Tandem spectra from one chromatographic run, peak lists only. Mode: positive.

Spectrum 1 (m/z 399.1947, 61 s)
mass/charge	RA %
59.064	8
88.113	3
119.085	32
129.065	3
133.065	5
133.100	2
135.079	2
136.059	17
175.013	5
175.062	6
199.073	9
221.218	3
227.050	7
235.159	14
250.092	34
253.154	4
256.976	4
269.147	3
279.129	8
279.220	3
287.068	27
298.095	11
299.151	6
299.173	2
317.115	43
321.217	5
338.966	38
339.149	4
339.215	5
343.126	74
364.333	5
380.958	3
381.322	3
382.283	5
399.196	100

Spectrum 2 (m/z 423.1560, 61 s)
mass/charge	RA %
59.060	1
105.032	1
111.090	2
127.114	2
166.969	2
175.019	6
220.974	2
233.009	4
240.995	3
281.190	2
293.036	4
350.095	9
350.111	4
363.154	6
406.139	5
406.170	6
423.156	100

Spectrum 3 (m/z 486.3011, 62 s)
mass/charge	RA %
59.062	11
71.064	4
88.112	45
89.062	3
102.126	3
173.138	5
208.118	3
363.028	8
425.988	2
426.169	6
469.233	20
469.266	17
486.295	100

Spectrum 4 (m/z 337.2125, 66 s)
mass/charge	RA %
59.063	100
254.143	4
279.097	6
337.212	69

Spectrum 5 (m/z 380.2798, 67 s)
mass/charge	RA %
60.082	5
102.128	100
205.089	4
251.048	7
251.068	4
279.167	5
322.181	4
338.965	11
363.299	5
363.309	4
380.278	36

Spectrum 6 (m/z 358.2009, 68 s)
mass/charge	RA %
152.065	3
205.087	4
229.045	7
256.965	36
265.059	4
274.978	4
313.141	9
341.094	100
358.205	21

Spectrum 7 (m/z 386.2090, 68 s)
mass/charge	RA %
57.069	3
88.110	7
131.086	5
133.071	4
137.064	4
142.077	4
157.097	3
159.079	13
173.132	16
187.144	4
201.128	11
215.142	33
219.139	19
313.120	100
341.089	7
369.191	27
369.241	9
386.211	73

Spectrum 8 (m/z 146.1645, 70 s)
mass/charge	RA %
58.068	10
72.083	96
75.094	4
84.082	28
104.991	10
112.111	34
129.140	23
146.165	100

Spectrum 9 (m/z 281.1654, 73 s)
mass/charge	RA %
121.026	4
123.031	5
149.023	48
150.026	77
151.028	100
206.088	9
207.092	16
263.233	3
281.170	29

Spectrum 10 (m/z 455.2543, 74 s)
mass/charge	RA %
59.062	46
414.267	2
437.195	1
438.343	3
455.258	100

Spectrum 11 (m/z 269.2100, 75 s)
mass/charge	RA %
84.080	1
95.083	1
104.993	1
125.102	3
126.016	3
126.105	1
128.087	1
152.109	3
166.950	1
166.959	1
186.124	2
192.174	3
196.142	1
205.193	6
210.170	2
227.137	7
251.197	2
252.166	2
252.200	7
252.213	2
269.207	100

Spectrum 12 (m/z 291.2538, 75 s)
mass/charge	RA %
57.076	2
59.062	3
71.089	9
84.081	2
85.102	5
89.058	20
119.083	2
133.073	4
133.087	18
135.082	3
151.098	57
180.115	3
231.025	5
256.164	24
273.188	7
273.214	2
274.169	6
274.191	22
291.256	100

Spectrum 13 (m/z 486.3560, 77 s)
mass/charge	RA %
71.059	3
88.113	33
374.046	3
425.996	13
486.361	100

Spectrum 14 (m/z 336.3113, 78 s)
mass/charge	RA %
88.116	3
97.067	4
123.079	4
127.056	3
133.080	2
143.073	3
145.105	3
149.015	2
151.089	7
216.940	13
253.178	1
291.246	2
291.260	8
295.171	8
301.123	5
301.174	3
318.202	2
319.075	3
319.155	5
319.204	3
319.284	6
319.293	7
336.308	100

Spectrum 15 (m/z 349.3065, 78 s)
mass/charge	RA %
59.062	47
71.063	4
98.982	2
137.069	2
144.932	2
149.023	6
197.115	1
228.976	2
247.958	2
265.173	3
266.109	8
266.176	2
266.222	2
267.001	2
272.982	3
291.166	4
314.261	2
314.920	5
331.267	1
331.305	1
331.954	2
332.176	2
332.291	2
349.304	100

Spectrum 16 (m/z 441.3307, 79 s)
mass/charge	RA %
59.063	32
89.059	3
119.092	2
133.091	5
135.112	3
173.135	1
180.979	3
195.106	2
197.128	2
199.996	2
265.033	4
337.998	1
338.917	1
340.216	4
380.943	3
380.958	4
381.131	12
383.311	11
423.356	8
424.251	7
441.337	100

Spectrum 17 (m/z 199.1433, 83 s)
mass/charge	RA %
54.985	5
55.057	3
56.965	6
57.937	3
71.955	7
72.048	4
74.099	9
84.080	5
91.057	4
97.990	8
98.975	100
113.982	4
115.045	7
116.948	7
116.983	3
127.085	7
129.107	4
140.000	25
157.097	28
157.110	4
157.975	52
158.014	68
199.140	68

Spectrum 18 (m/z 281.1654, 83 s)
mass/charge	RA %
121.027	4
122.030	4
149.023	49
150.027	84
151.028	100
205.086	4
206.089	11
207.090	17
281.162	34

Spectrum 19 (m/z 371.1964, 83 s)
mass/charge	RA %
57.071	3
59.063	38
88.115	1
89.118	3
114.088	4
123.076	3
129.053	9
159.017	7
159.026	1
204.152	5
215.077	6
226.182	5
241.184	3
259.194	1
268.982	6
270.160	4
288.995	5
336.307	3
353.263	7
353.336	5
355.089	2
371.197	100

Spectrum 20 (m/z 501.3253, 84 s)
mass/charge	RA %
59.064	3
81.042	3
122.072	17
126.046	1
301.161	1
380.259	19
419.187	1
458.232	3
501.326	100

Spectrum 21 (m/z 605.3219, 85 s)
mass/charge	RA %
59.063	8
605.327	100

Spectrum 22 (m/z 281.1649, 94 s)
mass/charge	RA %
121.027	4
122.031	6
149.023	50
150.026	71
151.027	100
205.085	6
206.091	6
207.090	20
281.162	28

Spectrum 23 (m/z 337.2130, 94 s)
mass/charge	RA %
59.063	100
279.091	3
337.211	56

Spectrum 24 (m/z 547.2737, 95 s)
mass/charge	RA %
86.096	4
119.087	9
184.072	100
185.073	15
292.240	4
403.233	5
404.240	5
529.301	3
529.345	11
530.382	19

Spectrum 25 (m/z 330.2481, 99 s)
mass/charge	RA %
91.055	66
149.023	91
205.087	43
226.256	9
239.073	10
257.248	4
284.239	6
295.204	5
295.263	5
313.145	100
313.209	4
313.228	11
313.304	6
330.246	90

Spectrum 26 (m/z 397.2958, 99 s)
mass/charge	RA %
59.065	16
119.032	23
119.086	30
133.058	8
149.094	9
271.151	100
277.196	71
337.084	26
338.981	53
379.288	56

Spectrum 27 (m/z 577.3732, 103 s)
mass/charge	RA %
149.026	1
205.084	2
299.197	25
301.140	13
323.196	1
517.192	3
517.240	2
525.877	1
533.195	4
536.171	2
577.368	100

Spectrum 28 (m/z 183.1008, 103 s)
mass/charge	RA %
55.055	6
58.065	53
82.022	24
82.999	83
83.046	16
98.982	35
99.053	35
100.969	35
100.979	17
121.105	19
123.054	19
124.021	19
124.037	29
124.079	73
125.110	29
141.065	31
141.107	31
142.033	21
142.045	57
183.101	100

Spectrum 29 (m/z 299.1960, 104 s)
mass/charge	RA %
57.074	1
59.060	1
88.115	3
96.047	2
96.951	5
97.103	1
121.102	1
130.938	20
150.028	2
156.088	3
156.104	3
186.999	21
198.109	1
208.085	1
212.138	4
240.977	3
243.065	13
257.963	5
282.172	1
282.276	5
299.197	100

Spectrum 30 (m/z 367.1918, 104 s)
mass/charge	RA %
88.112	100
89.116	32
149.020	4
322.303	9

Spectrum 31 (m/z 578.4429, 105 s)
mass/charge	RA %
119.086	10
252.261	4
279.099	3
279.116	5
282.279	100
300.201	4
300.288	75
301.153	4
321.231	4
457.195	4
457.215	5
481.200	13
518.196	6
518.239	4
518.268	13
518.376	3
533.289	9
542.281	5
578.450	29

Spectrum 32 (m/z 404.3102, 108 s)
mass/charge	RA %
88.113	10
89.059	14
123.077	2
124.085	3
133.083	8
133.088	7
133.099	5
155.029	11
166.086	6
177.111	4
199.123	3
223.059	7
243.146	7
261.089	19
281.054	5
281.160	5
281.172	11
296.178	25
296.197	8
304.692	21
304.706	8
344.189	16
344.224	3
363.187	6
369.148	11
369.269	8
369.324	14
369.334	8
371.228	6
387.238	14
404.311	100

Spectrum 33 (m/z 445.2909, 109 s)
mass/charge	RA %
59.063	6
88.114	1
103.090	1
147.062	2
301.148	2
384.952	2
385.174	3
385.229	2
385.260	2
429.087	3
445.296	100

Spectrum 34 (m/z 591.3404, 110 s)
mass/charge	RA %
59.063	6
165.089	1
177.105	1
301.144	1
349.213	1
448.261	3
465.214	1
529.194	1
530.145	1
531.103	1
533.342	4
533.366	4
547.202	1
574.412	10
589.575	1
591.344	100

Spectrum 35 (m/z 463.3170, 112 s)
mass/charge	RA %
59.062	24
283.184	7
341.027	23
342.026	10
343.191	100
403.175	8
403.195	14
403.220	16
428.333	11
446.130	29

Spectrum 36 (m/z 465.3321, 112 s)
mass/charge	RA %
59.063	17
88.113	2
119.086	4
131.084	4
165.045	3
195.115	7
197.077	6
206.109	3
220.124	16
220.138	2
223.145	6
235.148	57
237.165	15
281.109	12
299.109	4
299.121	3
301.144	16
313.132	5
331.143	30
331.178	3
342.922	2
343.196	2
345.208	3
349.202	2
405.236	7
407.224	3
465.327	100

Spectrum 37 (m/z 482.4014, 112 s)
mass/charge	RA %
62.061	4
71.086	2
89.062	3
141.163	3
149.136	2
185.185	10
197.073	3
220.122	7
225.059	9
235.150	22
237.159	4
237.177	2
273.240	15
283.167	3
308.290	6
310.308	9
313.125	3
331.151	13
331.168	2
331.270	5
339.280	15
340.291	15
340.305	13
341.297	58
341.329	4
421.262	5
422.258	10
464.307	37
465.196	2
465.220	9
465.379	46
465.409	6
482.407	100

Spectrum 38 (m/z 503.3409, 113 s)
mass/charge	RA %
59.064	2
122.071	29
126.038	4
339.286	2
340.287	6
380.304	2
382.260	4
382.281	24
420.958	3
441.243	6
442.234	18
449.228	2
459.171	3
459.260	5
460.253	45
462.199	2
485.108	3
486.333	3
486.366	2
501.714	3
503.343	100

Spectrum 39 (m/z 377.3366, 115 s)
mass/charge	RA %
59.063	21
98.974	3
217.051	18
256.963	100
261.042	14
294.181	4
295.196	4
317.024	4
321.068	6
377.335	91

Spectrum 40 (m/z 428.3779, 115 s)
mass/charge	RA %
59.063	7
88.112	6
271.152	7
309.279	43
327.075	2
327.090	2
383.334	5
393.343	1
411.217	2
411.315	10
428.376	100

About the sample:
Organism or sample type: Homo sapiens
Dose: 200 µM oleate for 24 h
Genotype: PPP1R3B knockdown (shRNA)
Treatment: BSA-oleate
Strain: HuH-7_Lok
Material: HuH-7_Lok liver cell line cells
Medium: delipidated serum DMEM
Study: Metabolomics Workbench ST000679 - GNPS - Functional genomics study on Non Alcoholic fatty liver disease (NAFLD) - part II
